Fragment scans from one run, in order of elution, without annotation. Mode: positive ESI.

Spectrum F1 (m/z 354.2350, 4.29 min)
93.069:534 111.044:581 114.090:627 121.108:569 129.072:732 135.043:593 135.117:685 157.063:569 157.085:488 164.078:627 181.157:546 185.074:546 193.154:604 197.120:465 220.934:372 223.049:697 236.163:511 261.235:441 264.064:383 271.065:523 272.865:441 285.157:650 293.134:732 297.003:279 318.184:999 335.236:500 336.264:267 337.165:290 352.207:360 352.681:372 354.234:755

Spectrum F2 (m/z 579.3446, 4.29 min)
102.068:329 114.103:179 135.084:198 181.132:278 191.077:293 193.124:179 219.094:234 219.126:157 278.914:267 279.116:216 279.171:285 295.214:165 309.133:198 311.223:165 323.111:154 332.697:161 347.177:165 347.233:154 364.171:227 370.213:172 377.273:230 379.217:293 383.157:187 384.805:165 391.168:154 447.253:172 451.313:227 470.291:157 495.159:241 505.274:179 544.258:198 548.324:168 576.349:168 577.297:154 577.332:300 579.350:999

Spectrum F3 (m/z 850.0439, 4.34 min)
83.048:363 133.084:413 161.060:545 168.074:512 189.090:487 197.078:462 207.070:520 231.094:462 265.073:429 265.104:537 269.075:528 327.133:495 346.097:429 359.222:371 363.125:586 370.125:413 371.108:471 427.230:561 457.136:429 471.948:454 478.279:413 485.146:371 489.280:438 507.134:371 523.966:396 529.239:380 537.194:545 538.149:363 555.347:371 585.633:471 615.376:363 642.229:413 732.256:429 808.011:999 808.995:388 809.994:487

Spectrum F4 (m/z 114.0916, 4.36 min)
75.546:170 114.091:999

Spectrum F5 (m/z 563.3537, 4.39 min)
89.061:333 95.049:352 124.082:435 140.067:269 140.091:333 146.092:397 166.057:320 167.071:365 184.072:282 185.092:282 199.085:397 222.017:410 237.056:416 245.140:371 263.157:525 271.340:307 288.112:371 290.194:327 290.272:352 303.209:371 312.223:307 322.182:384 335.091:333 335.178:282 336.096:275 398.273:391 409.105:295 412.102:320 461.234:263 464.168:288 493.788:282 541.113:320 543.321:269 545.302:346 561.349:288 563.355:999

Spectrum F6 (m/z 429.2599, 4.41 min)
102.068:794 104.107:897 109.026:808 123.041:676 127.110:764 139.076:617 140.069:823 145.989:853 147.122:779 153.094:897 163.104:853 165.098:661 166.978:661 179.150:956 181.048:867 205.060:735 230.919:603 233.117:676 239.163:720 245.146:867 247.132:808 250.953:720 271.156:794 274.216:676 328.154:691 366.196:603 374.197:720 375.215:735 377.238:705 391.250:603 393.262:999 396.238:617 411.222:941 411.299:705 414.081:661 415.227:691

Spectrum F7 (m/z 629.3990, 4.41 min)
87.041:490 89.063:932 111.042:442 124.080:999 133.084:858 146.094:456 149.060:456 155.076:409 155.097:442 161.115:369 167.107:463 168.105:416 173.117:335 177.112:409 201.111:416 238.186:355 239.125:396 245.090:335 247.042:342 266.054:429 279.834:476 309.195:422 328.194:402 350.225:483 353.219:382 382.235:402 394.193:355 394.264:402 399.142:355 406.271:429 414.162:335 471.194:483 567.248:436 569.556:342 603.690:429 609.198:335

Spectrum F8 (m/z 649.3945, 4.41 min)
79.944:181 89.059:193 102.068:352 103.981:193 124.080:270 133.087:679 133.106:206 155.095:190 161.125:238 164.111:257 177.111:999 199.126:368 210.121:222 212.138:181 221.139:545 233.069:181 234.154:216 238.159:352 239.049:231 243.151:238 251.161:292 256.826:254 257.837:187 285.845:238 294.835:228 306.861:178 335.232:190 371.224:235 373.909:216 378.231:247 415.900:225 453.115:181 497.142:225 604.086:193 644.205:197 646.134:193

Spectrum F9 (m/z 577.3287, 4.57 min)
89.060:999 98.930:496 124.078:418 133.085:573 168.105:395 181.050:380 183.132:403 190.116:573 199.132:410 209.083:496 212.141:395 217.077:457 221.135:403 241.085:395 243.142:434 275.198:380 277.077:441 285.137:395 290.746:496 292.073:449 298.252:410 333.212:426 339.102:403 355.165:534 361.173:465 378.231:465 451.416:627 459.260:387 472.946:426 477.277:426 490.111:434 505.336:403 519.303:395 549.516:457 575.255:480 577.326:573

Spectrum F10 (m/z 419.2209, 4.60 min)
99.042:460 121.100:549 125.095:549 143.109:360 145.063:360 151.074:559 159.115:370 171.096:420 189.111:509 189.131:400 191.071:360 194.034:390 203.101:519 206.092:519 213.161:599 243.090:569 281.216:480 296.106:659 301.066:370 301.139:519 305.179:380 307.140:370 329.117:360 357.164:440 361.194:549 375.229:350 381.218:639 385.249:480 387.183:370 387.234:450 402.226:529 409.688:490 417.202:999 417.211:509 417.223:480 417.257:360

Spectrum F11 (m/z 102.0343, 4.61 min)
79.019:391 83.911:199 88.024:701 89.029:257 97.027:999

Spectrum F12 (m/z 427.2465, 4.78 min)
80.951:449 95.049:467 99.044:550 113.094:449 114.085:632 159.075:513 165.088:861 171.108:596 177.110:495 179.036:614 193.162:394 203.030:422 217.059:532 223.137:403 240.231:449 251.158:596 253.245:403 288.182:376 296.188:504 297.184:376 324.921:532 337.248:412 339.069:477 354.254:385 355.280:632 356.263:394 357.081:440 357.254:431 367.193:385 383.242:999 386.862:431 395.244:586 395.283:458 399.244:541 407.249:431 427.252:495

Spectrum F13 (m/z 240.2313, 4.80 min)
175.024:210 183.177:150 198.958:131 204.017:184 205.118:192 219.126:267 223.111:173 240.233:999

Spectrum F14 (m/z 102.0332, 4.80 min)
79.018:999 84.958:57 88.022:927 90.020:438 97.027:530

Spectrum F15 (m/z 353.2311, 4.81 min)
143.102:597 158.964:362 167.112:450 169.081:548 181.079:411 206.013:362 213.138:362 227.124:568 252.856:333 253.198:362 267.038:627 295.088:362 307.241:255 317.185:460 342.298:587 351.298:999

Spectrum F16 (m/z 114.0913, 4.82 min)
114.090:999

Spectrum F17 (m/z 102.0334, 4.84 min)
79.585:140 88.024:999 90.526:446 91.029:426 99.534:320

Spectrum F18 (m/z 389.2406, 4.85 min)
100.082:488 139.052:425 167.032:456 175.110:440 177.166:527 201.154:315 209.120:433 249.058:283 256.205:315 271.130:606 301.236:275 304.873:456 317.181:110 327.133:448 332.991:252 338.129:134 343.167:590 344.180:252 347.000:197 351.111:433 351.260:346 353.208:291 371.932:212 376.038:118 387.215:307 389.240:999

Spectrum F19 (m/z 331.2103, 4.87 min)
97.102:223 106.035:196 113.096:200 125.095:674 126.097:298 127.107:243 133.098:168 143.110:235 143.902:200 149.058:415 157.127:223 167.040:231 167.109:341 169.081:212 171.102:795 172.106:239 184.865:219 189.111:999 190.109:176 191.129:204 197.095:184 237.178:192 271.163:223 277.183:274 278.240:184 279.193:168 283.146:153 288.753:219 295.187:192 295.225:286 310.098:157 313.202:176 313.255:188 314.202:184 322.204:251 331.206:423

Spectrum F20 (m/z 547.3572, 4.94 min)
133.966:661 137.100:858 146.092:886 155.106:675 163.076:886 171.101:901 220.098:802 223.101:901 227.132:633 233.115:605 237.093:633 249.096:661 258.150:591 260.981:788 282.187:605 287.202:619 291.160:732 340.920:746 342.280:675 353.208:605 390.280:619 395.153:774 411.231:647 429.148:746 431.193:816 435.225:858 461.294:746 467.235:746 508.384:675 508.976:605 510.228:647 511.131:591 512.336:999 516.778:788 527.000:788 527.485:732

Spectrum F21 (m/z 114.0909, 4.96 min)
96.083:151 114.091:999

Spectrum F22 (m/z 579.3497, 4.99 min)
111.078:294 125.094:289 133.084:260 137.053:271 139.053:248 164.927:393 185.114:318 190.113:271 209.152:243 215.107:260 216.214:312 221.111:312 233.115:248 245.065:254 249.112:358 250.107:318 256.167:289 275.152:254 283.049:399 327.054:294 338.103:254 347.222:271 413.932:335 437.232:341 443.159:329 458.821:260 475.253:260 477.240:266 486.106:266 513.331:335 522.311:294 527.307:254 559.322:277 575.317:260 577.324:999 579.350:930

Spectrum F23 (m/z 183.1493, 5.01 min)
74.943:579 121.858:246 130.962:268 141.956:999 153.055:355 156.142:384 159.968:514 160.006:340 163.025:348 178.005:384 183.148:297

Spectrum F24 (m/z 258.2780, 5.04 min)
95.086:270 140.070:344 183.035:275 243.149:259 258.275:999

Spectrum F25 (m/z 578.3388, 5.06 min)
109.098:558 114.098:843 141.069:545 165.057:636 191.104:714 193.044:662 195.082:675 215.107:675 217.086:726 222.138:740 229.080:740 233.090:999 237.132:856 241.135:662 244.247:558 261.216:558 286.138:856 295.180:558 319.182:740 351.212:558 361.192:597 365.238:688 377.103:675 390.472:804 403.208:778 427.165:662 441.115:662 445.258:597 463.984:740 477.271:662 488.199:571 504.224:597 509.057:740 516.724:752 562.736:558 576.330:623

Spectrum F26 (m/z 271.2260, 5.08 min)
93.069:350 117.054:391 139.074:251 179.097:304 179.177:298 199.092:257 224.237:292 239.120:245 253.195:240 253.233:181 254.248:999 255.252:403

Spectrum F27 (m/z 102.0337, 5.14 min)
79.018:410 83.113:172 84.956:139 88.022:999 97.029:223

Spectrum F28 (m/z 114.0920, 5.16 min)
112.703:108 113.348:87 114.091:999 114.204:29 114.317:87

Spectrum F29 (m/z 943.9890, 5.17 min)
167.068:331 184.072:214 235.025:203 243.093:224 261.113:208 275.214:278 293.212:224 296.161:283 313.211:235 320.138:203 417.125:315 419.284:230 444.160:262 447.177:240 450.218:289 463.115:289 464.194:240 490.824:256 502.213:208 502.329:203 520.295:294 521.303:208 527.161:240 537.305:208 563.062:289 564.015:294 644.074:214 693.042:272 730.718:272 779.433:240 795.281:331 883.575:219 899.655:283 907.310:289 941.457:208 943.983:999

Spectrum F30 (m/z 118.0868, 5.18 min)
102.698:353 118.086:999

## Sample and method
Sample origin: Homo sapiens
Mass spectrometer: maXis
Treatment: personal products resumed
Time: week 8.5
Method: C18 positive ESI, maXis Q-TOF
Clinical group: healthy
Material: skin swab, Face
Data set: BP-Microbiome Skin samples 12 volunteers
